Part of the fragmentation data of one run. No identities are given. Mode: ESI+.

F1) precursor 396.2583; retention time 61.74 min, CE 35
m/z	Relative
129.070	75
142.991	53
227.281	39
268.186	60
273.294	140
284.046	74
289.151	50
324.385	41
325.796	64
329.116	60
333.291	42
346.745	74
361.078	63
364.959	55
378.349	999
379.208	220
379.904	166
386.678	43

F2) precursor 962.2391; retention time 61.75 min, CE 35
m/z	Relative
567.485	168
926.335	80
944.857	134
953.072	999

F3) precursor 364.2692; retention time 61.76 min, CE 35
m/z	Relative
113.072	751
155.177	264
169.077	590
171.149	201
210.143	144
291.075	143
292.296	190
305.154	370
315.108	513
318.383	618
320.192	230
322.859	663
328.215	167
329.115	343
332.997	307
342.775	283
345.980	999
356.074	345

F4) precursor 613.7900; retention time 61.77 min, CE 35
m/z	Relative
267.080	558
309.057	267
332.354	251
370.898	195
409.307	563
415.454	383
428.978	230
439.477	285
471.686	268
532.254	999
549.600	523
572.819	397
576.987	606
578.421	579
611.845	595

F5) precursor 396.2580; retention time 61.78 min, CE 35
m/z	Relative
119.089	38
127.037	74
151.185	59
212.992	82
241.017	35
249.082	57
253.715	30
256.164	140
334.244	47
336.718	176
339.900	55
346.397	72
355.150	283
360.223	30
360.979	115
368.278	28
378.202	999
379.368	504

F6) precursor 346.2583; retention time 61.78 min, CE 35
m/z	Relative
121.161	308
122.945	222
170.222	241
171.224	335
199.138	230
205.108	197
219.986	307
248.077	214
251.311	279
253.228	352
256.948	371
283.237	158
297.075	258
310.017	180
311.251	153
314.873	243
328.378	999
329.115	539

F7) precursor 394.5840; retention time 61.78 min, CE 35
m/z	Relative
130.988	85
171.148	117
179.008	143
213.147	61
245.112	63
272.760	82
293.316	121
320.027	75
323.254	116
325.165	222
330.979	179
333.245	123
337.045	117
348.018	95
354.018	69
359.379	87
376.428	674
377.294	999

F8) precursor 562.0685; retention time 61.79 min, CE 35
m/z	Relative
147.192	608
389.062	587
543.157	999
545.321	954
546.950	578

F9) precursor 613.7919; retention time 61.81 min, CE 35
m/z	Relative
222.900	380
353.063	93
356.054	339
415.410	126
471.387	896
472.932	999
486.479	301
512.873	192
517.131	302
566.858	116
586.629	126
595.331	571
596.300	659
604.071	982

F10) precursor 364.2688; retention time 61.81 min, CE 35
m/z	Relative
112.870	144
137.141	146
149.025	118
163.130	95
164.862	105
255.241	208
282.835	181
297.340	259
305.264	277
311.134	177
315.311	98
318.142	145
319.332	140
321.932	164
328.676	264
329.293	145
346.016	999
346.967	407

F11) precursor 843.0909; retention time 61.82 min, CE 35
m/z	Relative
825.116	999
825.789	353

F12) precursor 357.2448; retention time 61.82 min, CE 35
m/z	Relative
209.264	22
254.910	29
257.073	12
261.298	35
263.316	35
265.230	38
267.131	22
274.089	39
294.189	15
297.913	45
303.186	14
308.756	16
315.848	77
321.058	29
326.175	40
329.281	32
339.263	999
348.675	32

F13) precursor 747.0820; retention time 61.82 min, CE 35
m/z	Relative
537.721	722
548.742	465
599.718	236
639.545	999
710.987	600
726.887	350
729.008	486
729.617	821

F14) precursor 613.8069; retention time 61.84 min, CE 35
m/z	Relative
221.022	665
369.437	245
473.529	350
516.244	547
531.961	283
536.576	152
539.985	999
569.080	504
570.742	205
575.121	361
575.788	323
595.322	629
596.361	190

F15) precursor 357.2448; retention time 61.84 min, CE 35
m/z	Relative
134.990	11
141.155	35
154.992	28
181.104	60
185.109	12
207.263	16
241.256	14
267.325	10
270.225	52
274.237	52
279.305	23
297.330	58
308.317	148
315.664	26
321.354	174
339.330	999
340.078	62

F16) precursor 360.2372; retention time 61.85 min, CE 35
m/z	Relative
178.914	94
185.049	123
227.148	216
231.095	253
237.018	221
253.271	170
261.226	97
265.054	83
270.089	124
275.205	140
279.072	156
289.228	350
293.180	93
307.037	256
311.243	145
325.244	160
342.150	999
343.372	87

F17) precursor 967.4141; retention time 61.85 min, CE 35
m/z	Relative
315.928	259
453.342	102
699.021	270
949.839	568
953.956	999

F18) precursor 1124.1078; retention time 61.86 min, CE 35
m/z	Relative
865.219	999
923.256	555

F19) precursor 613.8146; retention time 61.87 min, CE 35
m/z	Relative
337.179	183
351.313	205
415.200	646
451.418	272
455.245	186
483.399	139
485.329	420
559.911	406
590.824	999

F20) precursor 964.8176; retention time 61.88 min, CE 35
m/z	Relative
292.014	107
773.948	146
787.372	422
791.276	449
897.046	273
911.545	999
945.061	110
946.591	147
958.305	100

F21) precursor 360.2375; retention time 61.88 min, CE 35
m/z	Relative
151.184	137
183.017	211
185.187	96
191.241	104
214.145	176
221.023	100
231.004	136
238.908	167
271.200	459
275.035	341
280.934	122
282.736	187
288.857	999
307.031	458
311.167	220
325.198	748
329.140	347
337.718	175

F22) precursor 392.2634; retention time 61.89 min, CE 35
m/z	Relative
120.961	73
123.143	122
126.879	121
136.909	61
149.117	207
150.057	283
166.901	162
168.994	127
185.184	94
278.691	104
279.737	999
315.075	137
337.289	241
356.190	74
360.681	98
361.442	84
374.067	220
375.084	396

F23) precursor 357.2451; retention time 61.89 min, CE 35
m/z	Relative
241.181	12
245.178	29
254.806	11
269.193	17
283.207	15
287.256	26
290.278	13
297.239	23
314.195	20
315.089	10
315.966	54
321.266	54
329.326	13
333.919	11
339.221	999
339.961	12

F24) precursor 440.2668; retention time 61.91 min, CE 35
m/z	Relative
125.831	252
131.154	574
167.087	207
224.958	206
265.178	519
279.986	176
281.066	206
297.325	481
369.212	175
373.275	191
398.356	468
404.967	999

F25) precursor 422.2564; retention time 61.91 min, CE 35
m/z	Relative
187.148	213
242.856	201
261.102	200
271.716	184
283.209	260
311.269	194
330.296	170
334.410	268
337.305	345
351.363	334
356.248	168
368.952	407
376.657	199
379.300	185
387.076	867
391.277	302
404.017	999
405.131	376

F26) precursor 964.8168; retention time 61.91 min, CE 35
m/z	Relative
828.280	999
905.059	295

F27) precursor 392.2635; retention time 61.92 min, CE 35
m/z	Relative
148.906	932
149.989	386
151.182	288
153.200	194
166.979	330
175.087	195
186.990	274
239.128	262
261.941	184
270.984	341
280.123	819
303.356	288
313.135	175
321.238	263
343.318	480
369.662	248
374.163	999
375.289	307

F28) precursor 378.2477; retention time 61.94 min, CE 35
m/z	Relative
122.901	132
134.966	102
136.938	181
145.018	247
149.006	279
165.166	115
169.138	230
174.967	254
203.131	91
224.867	109
247.219	158
279.724	102
329.218	107
337.223	137
343.010	682
346.901	118
359.996	657
361.076	999

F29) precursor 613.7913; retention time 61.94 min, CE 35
m/z	Relative
369.034	116
455.242	276
509.430	196
516.937	218
546.322	134
550.807	190
552.128	279
569.035	185
576.706	206
591.378	259
595.156	999
596.381	611
598.400	79

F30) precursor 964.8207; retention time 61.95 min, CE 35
m/z	Relative
495.893	106
601.435	115
636.994	69
786.122	372
910.483	300
918.448	999
919.929	227
923.899	90
928.041	167
945.810	173

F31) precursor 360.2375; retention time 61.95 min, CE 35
m/z	Relative
151.102	280
178.984	148
231.158	274
237.141	409
254.004	136
257.096	416
266.329	282
269.255	142
271.280	326
285.338	161
310.908	591
314.250	498
319.170	205
324.715	744
325.345	322
328.922	511
342.065	999
343.062	478

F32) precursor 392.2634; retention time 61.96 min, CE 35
m/z	Relative
120.990	128
146.878	72
148.990	999
150.018	397
150.914	69
152.994	77
166.963	103
178.840	130
185.146	69
211.118	152
278.984	360
279.966	326
343.095	236
351.098	149
356.884	189
361.170	104
374.210	241
375.308	67

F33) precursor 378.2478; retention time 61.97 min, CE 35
m/z	Relative
112.853	131
151.023	256
156.932	120
163.004	129
176.892	254
189.121	119
227.815	149
262.300	124
263.312	151
273.203	192
289.125	144
302.179	200
318.967	140
329.309	434
342.369	236
343.287	266
360.266	947
361.189	999

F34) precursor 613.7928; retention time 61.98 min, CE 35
m/z	Relative
232.243	250
331.240	493
349.794	352
390.731	344
451.043	446
473.350	110
499.692	331
537.021	180
551.285	309
552.170	262
595.251	274
595.908	999
596.683	260

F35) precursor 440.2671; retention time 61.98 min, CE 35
m/z	Relative
131.047	104
158.949	110
166.865	164
261.319	215
306.123	51
351.318	129
369.351	67
391.000	78
393.721	121
404.014	302
404.899	228
422.479	999
423.277	168

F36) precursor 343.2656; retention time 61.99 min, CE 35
m/z	Relative
177.173	19
229.162	17
243.137	11
272.274	14
283.228	12
296.908	17
307.088	12
307.713	10
313.045	13
325.233	999
325.908	13

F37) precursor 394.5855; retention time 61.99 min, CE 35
m/z	Relative
123.071	242
138.141	110
191.146	185
212.981	72
265.148	97
281.938	78
304.821	142
326.652	116
337.137	160
341.304	409
358.686	168
363.421	123
376.784	974
377.395	999

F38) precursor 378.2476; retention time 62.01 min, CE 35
m/z	Relative
121.033	182
149.066	178
165.035	192
167.001	364
187.089	537
189.031	256
193.091	188
197.061	183
216.970	258
240.779	292
255.318	238
273.187	349
282.027	348
289.041	559
311.794	267
329.311	212
343.081	999
361.363	654

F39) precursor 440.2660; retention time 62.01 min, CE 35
m/z	Relative
151.014	108
261.300	135
263.068	113
268.023	106
285.220	146
295.309	116
298.131	150
352.329	136
353.286	343
355.160	219
369.283	149
382.404	126
387.050	162
398.252	128
399.061	110
419.370	211
422.099	999
423.137	487

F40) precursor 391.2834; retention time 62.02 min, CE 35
m/z	Relative
132.995	259
137.046	234
148.978	857
149.986	561
168.063	181
191.043	151
207.125	160
221.096	168
279.049	299
280.040	878
308.908	290
328.869	182
343.317	432
353.889	224
356.968	425
360.975	549
374.008	659
374.991	999

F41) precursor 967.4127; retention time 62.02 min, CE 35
m/z	Relative
395.767	893
421.016	477
821.252	999
905.695	347

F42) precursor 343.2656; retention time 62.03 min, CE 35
m/z	Relative
151.045	21
196.917	15
223.261	26
225.145	14
229.128	13
241.115	12
244.728	22
307.196	60
325.272	999
326.098	65

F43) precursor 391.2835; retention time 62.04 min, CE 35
m/z	Relative
147.122	292
148.990	999
149.926	170
156.992	258
166.843	278
173.015	178
194.977	276
207.115	751
210.950	172
220.253	270
245.178	405
279.710	446
283.032	209
343.224	215
356.226	563
357.123	432
364.428	279
375.371	177

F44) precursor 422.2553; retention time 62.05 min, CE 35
m/z	Relative
200.822	220
224.888	163
235.186	176
238.994	184
261.244	175
264.829	243
277.242	209
295.306	225
311.278	165
337.163	436
341.174	247
351.200	910
355.354	707
359.354	255
363.002	180
369.189	203
391.100	185
404.660	999

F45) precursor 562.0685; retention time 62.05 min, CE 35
m/z	Relative
199.141	455
427.930	208
434.696	525
489.792	96
494.284	999
506.319	87
516.723	304
524.097	393
526.387	96
531.049	161
543.416	533
544.154	163
552.826	731

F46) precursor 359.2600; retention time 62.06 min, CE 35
m/z	Relative
155.020	19
203.163	25
231.086	30
239.000	45
247.208	59
251.244	204
252.103	21
255.164	24
265.240	82
292.155	39
310.272	54
315.207	33
317.286	41
317.980	32
323.293	90
330.736	27
341.200	999
342.125	43

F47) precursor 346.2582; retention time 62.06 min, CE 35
m/z	Relative
137.088	375
147.190	497
165.064	514
192.809	269
194.825	619
225.212	931
249.113	181
257.220	545
271.989	146
272.883	267
275.153	346
296.944	999
304.693	424
328.232	185
329.213	795

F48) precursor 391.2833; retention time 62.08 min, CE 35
m/z	Relative
133.150	161
148.918	999
149.916	537
151.135	286
167.113	259
203.034	173
231.242	155
241.897	139
260.910	238
265.071	204
272.216	219
278.929	636
280.002	367
335.913	368
342.294	423
343.169	464
374.207	458
375.270	460

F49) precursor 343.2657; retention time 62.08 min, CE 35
m/z	Relative
152.928	17
181.163	10
196.985	20
215.242	15
247.234	16
255.156	12
299.104	13
307.310	37
308.179	15
325.342	999

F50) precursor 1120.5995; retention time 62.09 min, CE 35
m/z	Relative
297.943	264
778.279	567
890.282	402
914.728	170
921.059	999
990.198	889
1091.468	677
1105.372	432

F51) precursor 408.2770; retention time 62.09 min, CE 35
m/z	Relative
213.164	155
243.282	143
284.984	155
334.225	352
338.098	412
341.299	487
377.065	391
390.183	999
391.448	155

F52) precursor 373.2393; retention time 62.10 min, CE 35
m/z	Relative
144.957	63
167.941	33
209.067	50
211.067	37
220.797	102
229.035	95
242.924	82
265.269	127
279.261	87
283.196	52
287.299	70
295.301	59
303.134	87
310.275	44
332.251	169
337.231	200
355.338	999
356.390	56

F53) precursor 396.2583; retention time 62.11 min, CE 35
m/z	Relative
132.943	105
137.103	32
147.178	46
223.102	34
232.236	95
255.012	97
256.226	36
286.105	31
291.036	59
315.097	108
319.691	50
322.381	73
326.315	92
343.322	35
347.106	110
353.368	118
378.239	999
379.282	215

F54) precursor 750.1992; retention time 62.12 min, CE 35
m/z	Relative
434.354	413
497.129	368
707.551	883
713.977	999
727.510	248
731.060	802
733.721	398
741.075	434

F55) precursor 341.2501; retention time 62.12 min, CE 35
m/z	Relative
120.846	22
151.024	20
161.033	12
165.885	10
187.099	26
219.029	11
231.066	18
240.990	10
247.128	57
263.232	17
267.223	28
279.207	14
294.956	39
300.083	19
321.112	15
323.318	999
324.348	14

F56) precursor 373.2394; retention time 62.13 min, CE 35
m/z	Relative
179.128	41
190.038	24
210.881	60
239.144	47
267.087	30
281.314	94
285.291	25
287.072	38
301.327	68
310.162	126
323.294	24
327.103	81
337.301	124
338.139	66
342.184	46
350.143	58
355.139	999
356.140	158

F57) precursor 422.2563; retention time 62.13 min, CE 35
m/z	Relative
192.781	241
197.204	226
210.259	241
263.130	124
265.274	241
269.285	415
271.145	448
283.292	414
323.280	588
369.391	999
370.999	138
391.088	610
404.109	929
405.042	314
407.213	152

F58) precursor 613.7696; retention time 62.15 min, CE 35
m/z	Relative
273.171	66
280.875	109
305.316	201
374.917	115
383.231	110
442.330	70
443.834	268
568.422	104
572.244	135
575.307	100
583.103	286
595.213	999
596.201	166
603.561	238

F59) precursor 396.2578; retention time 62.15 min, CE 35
m/z	Relative
127.025	153
141.126	114
166.913	268
209.969	104
222.041	124
234.083	340
253.141	87
301.252	138
321.219	147
321.929	105
337.162	91
352.046	272
355.297	148
358.848	91
361.345	147
368.311	236
378.177	999
379.195	214

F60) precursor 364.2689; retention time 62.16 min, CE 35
m/z	Relative
113.000	114
151.138	117
219.167	271
251.177	142
264.252	96
267.920	154
275.100	176
276.254	96
277.280	109
278.275	122
305.096	133
318.724	143
319.851	194
322.140	248
323.279	258
328.811	159
346.232	999
347.081	457

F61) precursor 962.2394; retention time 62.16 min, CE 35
m/z	Relative
320.968	873
816.979	999

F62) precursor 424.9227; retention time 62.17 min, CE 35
m/z	Relative
217.273	110
283.059	134
293.228	172
311.147	337
323.099	222
331.142	132
335.083	188
338.331	199
339.127	113
371.050	149
378.039	175
379.273	528
393.319	117
395.282	277
399.203	139
406.492	999
407.136	571
412.480	320

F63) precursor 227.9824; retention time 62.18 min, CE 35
m/z	Relative
95.061	26
186.943	999
191.184	47
192.060	25
199.212	19
200.233	17
207.245	61
209.183	29
210.176	105
211.177	59

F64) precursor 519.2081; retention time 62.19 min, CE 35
m/z	Relative
317.160	318
405.245	411
406.180	178
412.470	143
451.909	555
460.558	272
473.037	999
478.036	167
480.806	408
481.573	496
482.864	237
484.132	235
501.356	911
503.146	143

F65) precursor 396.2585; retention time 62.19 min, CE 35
m/z	Relative
157.165	135
161.171	206
175.046	74
179.180	326
181.093	84
185.160	147
270.261	770
315.257	155
328.238	147
342.104	194
352.136	460
355.300	546
359.357	125
360.875	446
378.249	999
379.282	125

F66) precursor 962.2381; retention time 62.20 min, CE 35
m/z	Relative
874.005	999
906.575	177
945.690	296

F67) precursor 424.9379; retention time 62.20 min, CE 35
m/z	Relative
136.897	242
231.893	391
269.012	314
277.065	201
280.178	198
281.166	202
292.205	178
293.298	338
295.133	176
305.336	300
323.251	195
350.206	186
374.321	322
374.929	202
378.028	253
379.039	210
406.456	981
407.250	999

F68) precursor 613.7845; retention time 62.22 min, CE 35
m/z	Relative
455.340	999
567.965	431
594.840	439
595.483	364

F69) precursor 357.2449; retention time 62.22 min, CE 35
m/z	Relative
180.941	15
189.226	14
201.070	39
217.278	13
223.070	19
243.164	69
246.137	16
260.236	39
260.951	20
285.310	16
292.946	32
301.366	18
311.374	41
313.385	39
315.086	17
316.114	109
334.301	84
339.298	999

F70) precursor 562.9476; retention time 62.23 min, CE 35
m/z	Relative
210.895	372
320.764	690
327.026	434
340.104	530
385.968	356
395.114	305
403.306	598
429.001	599
472.545	909
511.489	442
521.587	400
525.797	288
527.198	999
530.538	417
543.213	419
544.090	341
550.864	876
560.906	505

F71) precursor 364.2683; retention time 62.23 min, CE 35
m/z	Relative
113.120	106
149.146	137
156.896	307
165.171	120
169.018	115
170.930	131
179.078	143
224.214	98
238.041	161
263.109	101
274.228	205
297.255	191
305.877	124
326.048	88
329.149	388
346.196	999
347.212	328
350.050	108

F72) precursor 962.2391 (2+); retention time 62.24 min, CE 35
m/z	Relative
1484.536	81
1624.919	43
1669.186	46
1718.882	53
1823.477	128
1832.743	49
1849.589	610
1853.151	46
1856.553	321
1861.811	40
1867.616	39
1869.930	584
1876.105	999
1892.624	244
1903.815	88
1909.003	79
1913.320	160
1919.821	179

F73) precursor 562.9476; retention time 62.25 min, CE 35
m/z	Relative
202.009	157
263.122	106
285.258	452
286.987	217
298.938	118
301.224	81
329.269	60
385.372	49
393.123	191
440.111	155
481.446	144
504.264	497
516.431	102
519.087	176
544.343	159
545.263	999
546.850	180

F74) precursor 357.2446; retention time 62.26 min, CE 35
m/z	Relative
175.034	15
197.163	13
205.042	17
221.021	14
235.065	11
263.267	33
285.313	12
293.199	14
296.065	17
308.038	19
313.981	13
315.387	26
315.993	40
321.269	161
325.309	40
329.268	18
339.255	999
340.334	11

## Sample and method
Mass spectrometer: LTQ-FT (Thermo Fisher Scientific)
Sample: blank or medium control
Project: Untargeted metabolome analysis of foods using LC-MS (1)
